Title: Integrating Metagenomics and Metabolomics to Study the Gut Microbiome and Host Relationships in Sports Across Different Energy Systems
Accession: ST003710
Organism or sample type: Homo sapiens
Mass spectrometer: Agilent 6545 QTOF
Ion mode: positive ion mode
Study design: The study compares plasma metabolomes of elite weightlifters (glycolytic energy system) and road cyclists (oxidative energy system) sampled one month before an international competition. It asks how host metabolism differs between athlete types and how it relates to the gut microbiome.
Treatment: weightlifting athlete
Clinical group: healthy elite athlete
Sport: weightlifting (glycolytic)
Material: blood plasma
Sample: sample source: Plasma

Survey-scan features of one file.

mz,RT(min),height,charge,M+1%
886.524,13.95,1.4e3,1,81
536.408,13.97,4.7e3,1,46
478.330,13.97,4.4e3,-,-
717.556,13.97,2.9e3,1,74
754.576,13.97,2.7e3,-,-
391.321,13.97,2.2e3,-,-
781.617,13.97,1.8e3,-,-
421.367,13.97,1.8e3,-,-
439.379,13.97,1.7e3,-,-
896.452,13.97,1.4e3,-,-
283.263,13.97,1.4e3,-,-
866.515,13.97,1.3e3,-,-
479.372,13.98,6.4e3,-,-
463.341,13.98,3.7e3,-,-
920.453,13.98,2.9e3,1,55
906.489,13.98,2.6e3,-,-
115.964,13.98,2.2e3,-,-
930.492,13.98,2.1e3,1,78
491.373,13.98,2.1e3,1,46
888.518,13.98,1.9e3,-,-
377.342,13.98,1.9e3,-,-
924.492,13.98,1.4e3,-,-
473.362,13.98,1.3e3,-,-
222.112,13.98,1.3e3,-,-
825.565,13.98,1.3e3,-,-
788.668,14.00,2.6e3,-,-
706.474,14.00,2.3e3,-,-
820.582,14.00,2.0e3,-,-
338.377,14.00,1.4e3,-,-
855.466,14.00,1.3e3,-,-
509.382,14.02,6.1e3,-,-
450.321,14.02,4.2e3,-,-
429.337,14.02,2.4e3,-,-
386.399,14.02,2.0e3,-,-
864.507,14.02,1.3e3,-,-
428.338,14.03,3.2e3,-,-
501.395,14.03,2.9e3,-,-
747.571,14.03,1.9e3,-,-
584.489,14.03,1.6e3,-,-
187.097,14.05,3.6e3,-,-
99.044,14.05,3.2e3,-,-
115.075,14.05,2.9e3,-,-
55.055,14.05,2.4e3,-,-
67.054,14.05,1.9e3,-,-
165.091,14.05,1.3e3,-,-
109.065,14.07,8.7e3,-,-
129.091,14.07,8.6e3,-,-
169.086,14.07,7.5e3,-,-
587.216,14.07,6.9e3,-,-
107.086,14.07,6.8e3,-,-
57.070,14.07,6.3e3,-,-
141.091,14.07,6.2e3,-,-
99.080,14.07,6.1e3,-,-
81.070,14.07,5.9e3,-,-
77.039,14.07,5.8e3,-,-
135.081,14.07,5.7e3,-,-
87.081,14.07,5.6e3,-,-
117.070,14.07,5.5e3,-,-
123.081,14.07,5.2e3,-,-
83.086,14.07,5.2e3,-,-
247.134,14.07,4.8e3,-,-
69.070,14.07,4.7e3,-,-
251.128,14.07,4.6e3,-,-
217.159,14.07,4.6e3,-,-
333.170,14.07,4.5e3,-,-
69.034,14.07,4.0e3,-,-
57.034,14.07,3.9e3,-,-
117.054,14.07,3.8e3,-,-
97.065,14.07,3.6e3,-,-
103.039,14.07,3.4e3,-,-
335.186,14.07,3.3e3,-,-
134.127,14.07,3.3e3,-,-
544.364,14.07,3.1e3,-,-
120.057,14.07,3.1e3,-,-
150.112,14.07,3.1e3,-,-
102.092,14.07,3.1e3,-,-
117.091,14.07,3.0e3,-,-
543.345,14.07,3.0e3,-,-
93.070,14.07,3.0e3,-,-
187.112,14.07,2.8e3,-,-
625.396,14.07,2.7e3,-,-
221.117,14.07,2.7e3,-,-
662.449,14.07,2.4e3,-,-
91.055,14.07,2.4e3,-,-
97.029,14.07,2.3e3,-,-
273.185,14.07,2.2e3,-,-
143.107,14.07,2.0e3,-,-
131.086,14.07,1.8e3,-,-
141.114,14.07,1.7e3,-,-
574.376,14.07,1.3e3,-,-
487.339,14.08,9.1e3,1,22
194.118,14.08,4.9e3,-,-
85.029,14.08,4.5e3,-,-
98.972,14.08,1.8e3,-,-
746.566,14.10,3.3e3,-,-
281.051,14.12,9.1e3,-,-
297.083,14.12,6.4e3,-,-
224.128,14.12,4.3e3,-,-
618.422,14.12,2.2e3,1,52
223.170,14.12,1.9e3,-,-
